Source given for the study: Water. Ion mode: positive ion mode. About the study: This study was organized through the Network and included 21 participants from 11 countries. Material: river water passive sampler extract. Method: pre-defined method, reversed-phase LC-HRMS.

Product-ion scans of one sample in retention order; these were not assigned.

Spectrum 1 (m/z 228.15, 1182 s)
215.1237/44
133.0965/61
121.0988/47
120.0553/46
111.0407/42
109.1025/42
107.0463/60
105.0657/88
93.0688/93
93.0648/77
91.0525/63
89.0570/65
81.0681/59
79.0534/79
77.0369/75
67.0531/50
57.0682/100
55.0534/78

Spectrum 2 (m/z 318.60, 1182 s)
313.3257/22
312.3573/48
312.3374/28
312.3275/86
312.3225/92
215.0249/35
161.0996/40
161.0960/30
161.0924/33
161.0889/34
153.0667/21
135.0438/27
133.0852/51
109.0981/23
98.9848/28
98.9820/26
89.0570/100
57.0672/31

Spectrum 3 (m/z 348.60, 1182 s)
340.3510/16
328.0893/27
328.0817/24
328.0740/16
327.0882/36
327.0730/100
324.3292/29
251.0450/20
251.0406/16
215.0249/18
210.1088/70
192.0970/21
164.9279/15
164.9171/29
105.0700/19
98.9848/21
98.9806/31
91.0512/15

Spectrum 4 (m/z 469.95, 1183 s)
459.1732/94
457.3191/32
443.1971/47
283.1738/73
184.8853/27
180.8892/32
177.1141/38
164.9225/72
133.0852/73
89.0556/100

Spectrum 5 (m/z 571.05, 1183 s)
551.2112/22
535.2448/20
535.2253/18
534.3455/19
533.3466/50
531.2704/19
531.2381/43
527.3238/23
527.2980/30
519.2507/21
518.3618/33
517.3715/68
512.4213/21
327.1999/84
177.1085/42
164.9171/22
133.0852/100
89.0570/49

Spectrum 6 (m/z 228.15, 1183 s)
215.1258/48
215.1196/47
155.0705/43
119.0820/47
105.0686/68
95.0840/71
93.0716/49
93.0688/76
91.0525/44
91.0499/56
89.0609/75
89.0556/48
79.0509/53
77.0369/66
77.0345/58
67.0519/49
57.0682/100
55.0534/88

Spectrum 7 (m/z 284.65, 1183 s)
279.1041/10
279.0994/10
279.0947/22
279.0877/12
278.0919/13
250.9672/12
201.0538/15
201.0458/33
201.0419/19
164.9189/13
133.0868/22
133.0835/42
133.0803/18
89.0636/21
89.0583/89
89.0556/100
69.0681/17
57.0672/26

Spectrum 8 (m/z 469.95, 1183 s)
459.1823/16
457.3251/11
448.2711/12
445.3008/12
443.2178/16
443.2060/15
284.1739/14
283.1738/100
239.1430/12
186.9123/14
180.8948/12
177.1103/15
164.9171/28
133.0835/61
89.0583/61

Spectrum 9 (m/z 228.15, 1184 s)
226.0985/39
215.1256/39
120.0536/41
119.0850/44
107.0476/38
105.0670/47
95.0839/39
93.0701/64
91.0525/68
89.0609/57
89.0582/86
81.0681/55
79.0558/43
79.0521/71
77.0369/65
58.0630/40
57.0682/100
55.0523/90

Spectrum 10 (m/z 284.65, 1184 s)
279.0945/14
279.0898/22
201.0496/21
201.0457/26
164.9188/12
149.0191/11
133.0899/14
133.0834/26
121.1034/11
89.0635/21
89.0595/96
89.0569/100
83.0838/12
71.0834/11
71.0467/11
69.0692/11
67.0518/11
57.0693/12

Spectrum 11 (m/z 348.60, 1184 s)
345.2161/17
328.0865/25
328.0814/25
328.0737/17
327.0803/98
327.0752/100
324.3315/21
324.3264/20
324.3214/35
210.1188/20
210.1127/41
210.1086/61
164.9278/16
164.9224/17
164.9188/23
105.0685/18
98.9819/17
89.0556/18

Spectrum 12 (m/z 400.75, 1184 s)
399.1784/25
399.1728/24
391.2444/47
391.2360/61
391.2305/49
372.3494/29
311.2935/22
283.2751/26
283.2680/54
283.2633/96
283.2586/100
186.9121/22
180.8947/37
164.9224/52
164.9188/79
105.0699/24
105.0670/22
89.0569/30

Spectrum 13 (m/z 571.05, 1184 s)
559.3051/27
552.2131/24
551.2074/32
547.2234/24
535.3580/27
535.2281/30
533.3591/38
533.3428/48
531.2473/53
527.3073/27
519.2631/37
518.3806/33
517.3710/100
515.2626/25
327.1996/40
164.9152/35
133.0834/50
89.0595/42

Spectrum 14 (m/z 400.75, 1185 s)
391.2471/55
391.2416/57
391.2360/53
383.2003/38
327.0854/31
327.0727/32
311.2960/34
311.2861/33
283.2728/42
283.2609/100
283.2515/38
186.9140/37
180.8909/36
164.9170/75
133.0867/44
133.0834/40
89.0609/33
89.0569/66

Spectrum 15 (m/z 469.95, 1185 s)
460.1871/33
459.1728/68
445.2975/54
445.2827/41
443.1997/57
283.1783/100
180.8947/29
177.1102/41
164.9188/70
133.0818/96
89.0569/67

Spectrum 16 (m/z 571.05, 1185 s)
551.2008/14
547.2168/15
535.2313/19
535.2183/13
533.3461/31
531.2473/24
527.3008/12
519.2598/17
518.3741/22
517.3646/50
515.2657/15
328.8421/15
328.2034/16
327.1996/36
177.1121/23
164.9188/24
133.0834/100
89.0569/62

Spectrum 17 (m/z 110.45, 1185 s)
93.0431/13
91.0511/31
81.0681/11
80.9721/16
79.0521/31
77.0369/28
69.0693/8
67.0530/43
66.0327/7
65.0372/31
64.9252/10
62.9274/45
59.0707/24
58.0641/100
55.0534/62
53.0379/11
51.0229/13
51.0209/19

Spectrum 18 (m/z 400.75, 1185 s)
399.1869/39
391.2417/60
391.2361/32
385.2863/26
327.0753/27
311.2887/33
283.2634/100
283.2563/57
283.2516/37
186.9102/42
186.9045/31
184.8871/29
180.8928/27
164.9224/78
164.9152/88
133.0818/45
89.0596/26
89.0569/44

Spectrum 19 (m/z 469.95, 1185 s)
459.1790/48
445.2887/40
443.1969/33
283.1736/100
180.8891/31
177.1102/30
164.9170/69
133.0835/67
89.0569/75

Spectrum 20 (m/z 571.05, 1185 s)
559.2920/25
551.2208/23
547.2137/21
535.2347/38
534.3647/21
533.3462/49
531.2443/49
527.2977/23
519.2664/42
518.3615/30
517.3680/86
515.2627/23
327.1972/61
180.8928/27
177.1084/29
164.9170/40
133.0835/100
89.0569/39

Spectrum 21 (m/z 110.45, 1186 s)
93.0431/15
91.0525/29
81.0668/11
80.9721/27
79.0546/22
79.0521/29
77.0381/27
77.0357/29
67.0519/41
65.0372/32
64.9240/11
62.9274/42
59.0718/26
58.0641/100
57.0682/9
55.0523/49
53.0359/10
51.0219/24

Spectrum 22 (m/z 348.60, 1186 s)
328.0840/22
328.0789/19
328.0738/20
327.0880/41
327.0779/100
324.3240/18
324.3189/17
304.2698/13
304.2625/15
304.2576/21
210.1168/20
210.1087/58
192.0950/15
164.9260/16
164.9206/17
164.9170/17
98.9833/16
98.9805/16

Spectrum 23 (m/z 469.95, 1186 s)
459.1850/64
459.1790/61
459.1729/67
457.3638/43
457.3188/47
445.3065/60
445.2976/66
445.2917/63
445.2798/40
443.2087/60
443.1998/52
283.1760/64
283.1689/68
184.8871/45
164.9170/100
133.0851/74
133.0818/93
89.0569/97

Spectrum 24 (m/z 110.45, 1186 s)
93.0431/17
91.0525/32
81.0669/13
80.9708/17
79.0509/30
77.0369/28
69.0436/8
67.0519/39
65.0361/31
64.9263/9
64.9241/10
62.9274/50
59.0707/29
58.0641/100
55.0534/53
55.0149/8
53.0379/9
51.0210/21

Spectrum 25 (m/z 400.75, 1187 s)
399.2039/35
397.2710/26
391.2447/66
385.2920/32
385.2093/25
383.3051/34
327.0831/40
311.2938/42
284.2662/26
283.2612/100
239.1452/24
186.9104/25
184.8872/33
164.9189/80
161.1299/27
133.0819/31
89.0570/28
73.0438/26

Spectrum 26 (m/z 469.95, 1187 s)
461.2662/22
459.1792/56
457.3341/32
451.2213/22
445.2949/57
443.2089/36
283.1761/83
177.1103/38
164.9207/83
133.0835/100
89.0583/75

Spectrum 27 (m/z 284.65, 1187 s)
282.2815/23
282.2721/17
279.0947/16
201.0478/18
135.1172/16
133.0868/26
133.0819/30
109.0966/18
107.0840/20
97.0999/19
95.0840/17
89.0583/100
83.0839/27
83.0813/25
69.0693/27
57.0682/44
57.0661/26
55.0524/30

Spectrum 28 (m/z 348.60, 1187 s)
328.0791/27
328.0689/21
327.0907/38
327.0755/100
324.3267/14
324.3216/13
304.2676/37
304.2627/27
304.2578/36
251.0495/13
251.0428/19
210.1149/23
210.1088/51
210.1027/35
164.9225/16
164.9171/19
109.0981/13
98.9848/20

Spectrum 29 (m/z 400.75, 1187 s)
399.2123/37
399.1759/42
391.2447/67
385.2920/68
385.2314/38
383.2996/29
327.0704/34
311.2913/39
283.2659/100
239.1473/37
186.9142/29
184.8930/35
180.8929/46
164.9189/100
133.0835/36
109.1025/31
89.0570/50
57.0704/32

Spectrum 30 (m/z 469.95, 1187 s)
459.1762/18
448.2621/10
447.3026/11
445.2860/24
443.2148/11
443.1912/11
441.2222/12
284.1763/18
283.1738/100
239.1452/12
180.8910/13
177.1122/32
164.9315/11
164.9189/28
133.0852/89
89.0583/78

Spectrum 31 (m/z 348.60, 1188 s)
328.0915/15
328.0839/21
328.0788/29
327.0930/21
327.0854/67
327.0777/100
324.3264/13
304.2624/27
304.2575/21
304.2526/20
251.0448/14
233.0386/15
233.0322/14
210.1086/48
210.1045/30
164.9206/14
153.0700/15
98.9819/13

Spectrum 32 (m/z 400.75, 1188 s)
399.1811/36
399.1727/39
391.2415/67
391.2304/38
385.2971/62
385.2889/65
311.2960/41
283.2680/100
283.2633/94
283.2562/83
239.1471/45
180.8928/37
164.9242/67
164.9206/83
164.9170/85
133.0818/48
89.0582/38
89.0555/46

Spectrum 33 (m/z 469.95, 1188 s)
459.1818/33
445.2827/35
443.1996/25
441.2867/16
441.2306/12
284.1760/15
283.1735/60
180.9003/12
177.1083/22
164.9188/33
135.0029/13
133.0850/70
89.0569/100

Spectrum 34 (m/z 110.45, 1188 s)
93.0430/21
91.0524/43
81.0668/11
80.9720/23
79.0533/30
77.0369/29
69.0681/10
67.0530/48
65.0372/46
62.9273/39
59.0728/25
59.0707/26
58.0640/100
57.0682/13
55.0533/52
53.0369/10
51.0229/14
51.0209/15

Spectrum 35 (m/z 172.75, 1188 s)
135.0404/9
109.0995/32
107.0825/10
95.0839/11
93.0688/15
91.0538/19
91.0511/20
83.0851/7
81.0681/18
79.0533/23
77.0381/14
70.0633/8
67.0530/100
65.0372/7
62.9273/12
57.0682/12
57.0661/7
55.0523/70

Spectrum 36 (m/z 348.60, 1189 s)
328.0813/26
327.0777/100
324.3188/13
305.2623/13
304.2624/40
304.2575/39
251.0470/12
210.1086/42
210.0984/12
192.0988/11
192.0949/13
164.9260/11
164.9206/14
164.9152/16
98.9819/16
88.0740/14
83.0838/11
57.0693/15

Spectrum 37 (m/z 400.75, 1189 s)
399.1783/28
392.2418/22
391.2360/61
388.0853/30
385.2916/63
327.0803/36
324.3188/22
311.2960/25
284.2636/24
283.2633/100
239.1449/44
186.9121/23
184.8871/33
180.8909/23
164.9170/64
133.0834/55
109.0995/21
89.0555/35

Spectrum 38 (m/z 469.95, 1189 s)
459.1698/50
447.2874/26
446.2934/27
445.2827/57
445.2501/25
443.2144/43
443.2026/35
443.1878/33
283.1735/100
180.8965/26
177.1120/30
164.9170/67
133.0850/84
89.0569/52

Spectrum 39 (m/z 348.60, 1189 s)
340.3587/15
328.0892/15
328.0790/29
327.0779/100
327.0602/15
324.3291/14
304.2675/22
304.2626/42
304.2577/38
251.0449/15
215.0228/16
210.1169/23
210.1108/49
192.0970/13
164.9171/14
98.9861/14
98.9819/27
57.0682/19

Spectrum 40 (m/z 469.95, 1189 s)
461.1786/34
459.1731/100
457.3429/28
445.2888/81
443.2029/61
283.1713/80
180.8967/35
164.9189/87
133.0835/72
89.0596/60

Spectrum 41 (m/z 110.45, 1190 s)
93.0458/12
93.0417/10
91.0538/28
81.0694/9
80.9708/14
79.0521/24
77.0369/27
69.0693/8
67.0530/36
65.0372/23
64.9252/10
62.9318/10
62.9274/35
59.0718/25
58.0641/100
57.0682/7
55.0534/52
51.0210/14

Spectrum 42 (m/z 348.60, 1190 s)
340.3535/17
332.3263/14
328.0815/16
328.0764/16
327.0779/100
327.0728/75
324.3291/15
324.3240/14
304.2748/16
304.2650/32
304.2601/48
304.2503/19
210.1067/45
192.0970/15
164.9225/21
164.9189/15
88.0740/16
58.0630/14

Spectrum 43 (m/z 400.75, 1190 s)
399.2094/22
399.1870/20
391.2473/52
391.2362/54
388.0855/27
386.2928/30
385.2946/100
372.3523/21
311.2937/25
284.2708/23
283.2658/83
239.1407/42
184.8853/29
180.8910/25
164.9189/61
133.0835/36
109.1010/33
89.0583/40

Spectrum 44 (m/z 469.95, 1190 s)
461.1786/22
459.1791/49
453.2990/24
446.2996/32
445.2977/43
445.2859/52
443.2088/47
306.8465/22
283.1713/100
184.8853/21
180.8929/27
177.1084/26
164.9189/98
133.0835/67
89.0596/42

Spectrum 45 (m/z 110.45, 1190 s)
93.0444/19
91.0524/35
81.0668/13
80.9745/18
80.9708/17
79.0521/28
77.0369/29
69.0681/9
67.0530/36
66.0315/9
65.0372/31
64.9274/13
64.9251/10
62.9284/41
59.0707/31
58.0640/100
55.0523/51
51.0219/17

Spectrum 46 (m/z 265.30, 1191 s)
257.2640/4
256.2990/4
256.2653/16
159.1560/7
159.1507/6
159.1472/4
158.1517/100
102.0939/8
102.0883/15
102.0854/10
95.0839/4
88.0727/6
71.0834/12
69.0692/4
60.0435/4
60.0414/5
57.0682/35
55.0523/6

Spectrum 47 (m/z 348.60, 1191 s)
341.2681/20
328.0839/21
328.0763/37
327.0981/20
327.0854/68
327.0752/100
326.9610/20
324.3340/27
324.3289/31
304.2722/27
304.2624/46
304.2575/65
210.1167/31
210.1086/97
210.1045/84
192.0949/24
164.9170/35
98.9819/25

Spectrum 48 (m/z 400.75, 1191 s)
399.1839/23
391.2387/48
388.0852/18
388.0742/17
386.2953/26
385.2944/100
385.2586/18
327.0803/19
324.3213/16
311.2960/33
284.2707/15
283.2633/54
239.1449/17
186.9121/22
180.8965/19
164.9170/47
133.0850/20
89.0555/22

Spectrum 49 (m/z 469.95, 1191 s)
459.1938/39
459.1878/47
459.1818/40
459.1728/47
459.1667/35
445.2975/79
445.2915/79
445.2767/40
443.2026/34
443.1967/38
283.1782/54
283.1711/58
283.1641/34
164.9206/100
164.9152/59
133.0834/60
89.0569/61
89.0542/35

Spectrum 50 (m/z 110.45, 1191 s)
93.0430/18
91.0511/30
81.0668/11
80.9708/24
79.0533/25
77.0356/31
69.0669/9
67.0518/39
66.0315/9
65.0372/33
64.9251/12
62.9284/39
59.0718/30
59.0674/9
58.0640/100
55.0533/63
55.0169/9
51.0219/17

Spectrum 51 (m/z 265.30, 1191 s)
256.2990/4
256.2697/7
256.2653/11
256.2585/9
159.1560/11
158.1535/100
102.0911/15
102.0883/16
88.0727/6
83.0851/5
83.0825/4
71.0893/4
71.0834/14
60.0424/7
60.0403/4
58.0737/3
57.0682/39

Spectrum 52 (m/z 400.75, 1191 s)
391.2526/25
391.2471/50
391.2387/31
391.2332/25
386.2980/26
386.2925/34
385.3054/70
385.2944/100
385.2806/96
283.2656/57
283.2609/45
239.1471/33
164.9224/42
164.9152/52
133.0834/66
133.0802/35
89.0609/28
89.0569/44

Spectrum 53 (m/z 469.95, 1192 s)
465.2935/28
459.1848/62
459.1728/85
451.2090/43
445.2886/98
443.2085/60
443.1908/80
283.1759/54
180.8909/36
177.1102/66
164.9206/100
133.0834/67
89.0582/48

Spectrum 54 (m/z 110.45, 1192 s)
93.0458/11
93.0431/14
91.0525/35
81.0681/10
80.9746/13
80.9721/16
79.0521/26
77.0369/22
69.0681/10
67.0530/37
65.0372/34
64.9274/10
62.9274/33
59.0718/29
58.0641/100
55.0523/52
53.0379/10
51.0219/14

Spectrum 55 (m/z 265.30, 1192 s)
256.2699/5
256.2632/6
159.1597/4
159.1544/8
158.1535/100
102.0897/18
88.0740/4
83.0826/4
71.0858/11
71.0834/11
60.0436/6
57.0682/45

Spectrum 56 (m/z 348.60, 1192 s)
343.2186/23
341.2683/27
340.3560/25
337.2450/17
328.0840/27
328.0713/24
327.0753/100
326.9637/21
324.3240/28
304.2552/44
251.0427/17
211.1090/19
210.1107/85
203.0531/17
192.0950/48
164.9189/44
153.0701/16
57.0693/18

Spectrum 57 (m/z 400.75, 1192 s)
399.1729/17
392.2614/10
391.2445/34
388.0854/15
386.2872/28
385.2918/100
372.3387/10
327.0753/12
311.2986/13
284.2684/14
283.2634/43
239.1451/16
186.9122/17
184.8891/10
180.8910/13
164.9207/36
133.0867/14
89.0596/12

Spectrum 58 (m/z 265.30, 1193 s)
256.2654/4
159.1561/7
158.1518/100
102.0897/19
88.0753/3
88.0727/3
71.0834/12
60.0425/6
57.0693/42

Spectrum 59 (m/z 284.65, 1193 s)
282.2791/22
279.0969/21
279.0899/22
201.0497/21
201.0457/25
164.9170/20
133.0851/34
107.0840/18
89.0622/39
89.0596/100
89.0569/96
83.0826/29
81.0694/20
69.0693/27
57.0693/34
57.0672/35
55.0534/20
55.0513/21

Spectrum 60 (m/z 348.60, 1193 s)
343.2212/19
341.2683/27
340.3560/16
335.1292/22
331.2191/22
328.0739/27
327.0728/92
326.9611/19
324.3265/37
304.2577/32
210.1087/100
203.0511/18
192.0989/28
166.0746/20
164.9189/28
153.0683/17
98.9805/17
81.0681/23
